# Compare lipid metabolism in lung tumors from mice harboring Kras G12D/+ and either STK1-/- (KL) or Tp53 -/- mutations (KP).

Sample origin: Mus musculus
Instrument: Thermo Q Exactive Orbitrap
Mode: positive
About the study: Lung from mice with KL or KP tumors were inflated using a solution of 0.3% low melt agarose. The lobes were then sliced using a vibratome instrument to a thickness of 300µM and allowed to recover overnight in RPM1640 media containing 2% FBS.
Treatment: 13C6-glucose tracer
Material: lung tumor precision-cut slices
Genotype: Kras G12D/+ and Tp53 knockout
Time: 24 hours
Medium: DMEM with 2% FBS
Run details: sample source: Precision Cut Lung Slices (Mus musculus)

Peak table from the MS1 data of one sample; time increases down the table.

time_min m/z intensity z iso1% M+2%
11.52 715.612 6.1e6 1 35 -
11.52 717.620 3.1e6 1 44 -
11.52 779.588 1.0e6 - - -
11.52 776.580 8.9e5 - - -
11.52 723.640 7.4e5 - - -
11.52 850.559 6.9e5 - - -
11.53 709.593 6.0e6 1 54 -
11.53 1511.136 2.1e6 1 85 66
11.53 712.526 2.1e6 1 57 -
11.53 870.599 1.0e6 1 60 -
11.53 813.585 9.9e5 - - -
11.53 1566.120 6.2e5 1 123 -
11.53 658.238 5.9e5 - - -
11.54 857.578 4.6e6 1 58 18
11.54 582.544 2.7e6 1 50 -
11.54 740.518 1.5e6 1 60 -
11.54 1469.107 1.0e6 1 68 61
11.54 1564.113 9.4e5 - - -
11.54 961.539 6.3e5 2 134 -
11.55 690.544 3.5e6 1 42 -
11.55 1462.083 3.1e6 1 70 -
11.55 748.548 9.6e5 - - -
11.55 890.576 7.8e5 - - -
11.55 1474.124 6.8e5 - - -
11.55 772.512 5.9e5 - - -
11.56 688.581 5.7e6 1 42 14
11.56 865.579 4.8e6 1 57 17
11.56 885.616 2.7e6 1 32 -
11.56 1417.132 2.6e6 1 115 -
11.56 762.542 1.1e6 - - -
11.56 810.600 1.0e6 - - -
11.56 1561.102 7.0e5 - - -
11.56 700.573 5.6e6 1 39 14
11.56 882.606 5.5e6 1 42 -
11.56 792.554 2.3e6 1 47 -
11.56 520.508 2.2e6 1 35 -
11.56 868.589 1.8e6 1 50 -
11.56 795.562 1.3e6 - - -
11.56 795.602 9.7e5 - - -
11.56 1442.080 9.0e5 - - -
11.56 1591.126 6.7e5 - - -
11.56 1476.132 6.7e5 1 110 89
11.56 695.532 6.1e5 - - -
11.57 1436.149 5.6e6 - - -
11.57 1486.083 4.2e6 1 87 -
11.57 609.563 2.5e6 - - -
11.57 682.561 2.0e6 1 48 -
11.57 1436.067 1.5e6 1 87 -
11.57 736.546 1.1e6 - - -
11.57 1427.165 1.0e6 1 115 -
11.57 538.519 1.0e6 1 31 -
11.57 789.583 9.9e5 - - -
11.57 1450.196 9.4e5 - - -
11.57 790.586 8.5e5 - - -
11.57 797.610 7.8e5 - - -
11.57 735.542 6.8e5 - - -
11.57 832.593 6.0e5 - - -
11.58 1489.097 3.1e6 1 92 -
11.58 1536.099 1.4e6 1 113 -
11.58 812.522 1.4e6 - - -
11.58 1498.129 1.0e6 1 84 66
11.58 817.569 9.5e5 - - -
11.59 512.197 2.5e6 - - -
11.59 791.590 1.5e6 1 53 85
11.59 670.480 1.4e6 1 33 -
11.59 1496.119 9.0e5 - - -
11.60 1437.152 6.7e6 1 91 84
11.60 658.575 3.0e6 - - -
11.60 1451.199 1.1e6 1 73 47
11.60 732.532 9.9e5 - - -
11.60 660.582 9.8e5 - - -
11.60 938.642 7.2e5 - - -
11.61 932.622 4.4e6 1 51 32
11.61 915.595 2.5e6 1 68 42
11.61 935.632 2.0e6 1 53 55
11.61 772.548 7.9e5 - - -
11.61 1776.022 7.8e5 - - -
11.61 1529.153 6.8e5 - - -
11.61 860.313 5.9e5 - - -
11.62 771.563 5.0e6 1 52 15
11.62 741.515 3.8e6 1 42 -
11.62 888.013 1.7e6 2 92 -
11.62 610.566 1.4e6 1 37 -
11.62 918.605 1.4e6 1 59 -
11.62 815.486 1.3e6 2 52 -
11.62 1263.829 1.1e6 1 70 -
11.62 744.493 8.5e5 - - -
11.62 513.201 8.0e5 - - -
11.62 766.590 7.0e5 - - -
11.62 802.559 6.8e5 - - -
11.62 764.542 6.8e5 - - -
11.62 1444.036 6.6e5 - - -
11.62 816.689 6.2e5 - - -
11.63 720.495 4.4e6 1 45 -
11.63 738.541 4.4e6 1 32 -
11.63 791.532 2.5e6 - - -
11.63 1512.099 2.0e6 1 89 -
11.63 731.528 1.9e6 - - -
11.63 769.597 1.2e6 - - -
11.63 1450.084 1.1e6 1 102 57
11.63 1453.094 1.0e6 1 111 -
11.63 973.738 8.1e5 - - -
11.63 1501.138 7.9e5 1 101 -
11.63 657.235 2.8e6 1 30 -
11.63 664.491 2.6e6 1 42 -
11.63 777.564 1.8e6 - - -
11.63 659.579 1.1e6 - - -
11.64 768.553 6.6e6 1 51 -
11.64 788.522 4.9e6 1 44 -
11.64 1491.108 4.0e6 1 87 46
11.64 736.584 3.6e6 1 46 -
11.64 1516.115 2.5e6 - - -
11.64 1496.087 2.2e6 1 96 43
11.64 816.564 1.9e6 - - -
11.64 800.610 1.5e6 1 49 43
11.64 815.686 1.3e6 - - -
11.64 864.574 1.1e6 - - -
11.64 726.507 8.4e5 - - -
11.64 765.584 8.2e5 - - -
11.64 676.528 7.2e5 - - -
11.64 797.599 6.9e5 - - -
11.65 641.302 5.0e6 1 26 -
11.65 739.509 4.2e6 - - -
11.65 794.590 3.5e6 1 39 -
11.65 1488.096 2.6e6 - - -
11.65 972.734 1.3e6 - - -
11.65 792.535 1.1e6 - - -
11.65 667.501 9.0e5 - - -
11.65 767.590 7.3e5 - - -
11.65 789.562 7.1e5 - - -
11.65 953.828 6.0e5 - - -
11.66 837.595 2.6e6 - - -
11.66 814.983 1.6e6 - - -
11.66 678.543 1.2e6 - - -
11.66 836.591 1.0e6 - - -
11.66 880.587 9.9e5 - - -
11.66 771.604 9.9e5 - - -
11.66 704.523 9.6e5 - - -
11.66 909.625 8.9e5 - - -
11.66 826.558 8.9e5 - - -
11.66 1628.961 8.1e5 - - -
11.66 926.808 7.3e5 - - -
11.66 975.820 6.0e5 - - -
11.67 767.531 3.5e6 - - -
11.67 672.495 1.3e6 - - -
11.67 857.637 6.6e5 - - -
11.67 928.833 6.3e5 - - -
11.67 700.528 6.1e5 - - -
11.68 794.570 4.4e6 1 43 -
11.68 714.543 3.2e6 1 41 -
11.68 631.566 3.0e6 1 51 23
11.68 743.532 2.9e6 1 39 -
11.68 1580.111 2.4e6 1 95 46
11.68 524.530 2.2e6 - - -
11.68 818.569 1.1e6 1 48 -
11.68 827.616 9.9e5 - - -
11.68 1459.156 9.1e5 - - -
11.68 702.507 8.6e5 - - -
11.68 788.559 7.5e5 - - -
11.68 774.563 6.0e5 - - -
11.69 740.522 5.7e6 1 47 -
11.69 740.558 5.5e6 1 48 -
11.69 838.598 1.5e6 - - -
11.69 542.541 1.4e6 - - -
11.69 762.652 1.4e6 - - -
11.69 891.595 1.3e6 1 55 -
11.69 1470.194 7.3e5 1 67 -
11.69 605.523 6.7e5 - - -
11.69 798.600 6.3e5 - - -
11.70 716.558 2.5e6 - - -
11.70 1435.121 1.5e6 1 121 -
11.70 1428.042 1.2e6 1 68 -
11.70 908.622 1.2e6 - - -
11.70 634.575 1.1e6 - - -
11.70 673.499 8.0e5 - - -
11.70 1583.120 7.4e5 - - -
11.70 763.657 1.9e6 - - -
11.70 1460.160 1.1e6 1 92 -
11.70 796.579 1.0e6 - - -
11.71 757.636 6.0e6 1 61 88
11.71 746.511 1.8e6 - - -
11.71 856.583 1.3e6 1 43 -
11.72 761.651 3.3e6 - - -
11.72 708.599 2.5e6 1 67 -
11.72 698.512 1.9e6 1 63 -
11.72 797.580 1.6e6 1 43 -
11.72 859.593 1.4e6 - - -
11.72 1486.082 1.2e6 - - -
11.72 1544.086 8.1e5 1 89 -
11.72 1568.139 7.7e5 - - -
11.73 770.510 1.4e6 - - -
11.73 1527.121 1.2e6 1 52 44
11.73 604.538 6.0e5 - - -
11.74 1437.136 5.3e6 1 79 40
11.74 757.543 4.0e6 1 36 -
11.74 1525.115 2.9e6 - - -
11.74 843.584 1.2e6 - - -
11.74 699.538 8.9e5 - - -
11.74 1521.137 7.8e5 - - -
11.75 703.549 1.4e6 - - -
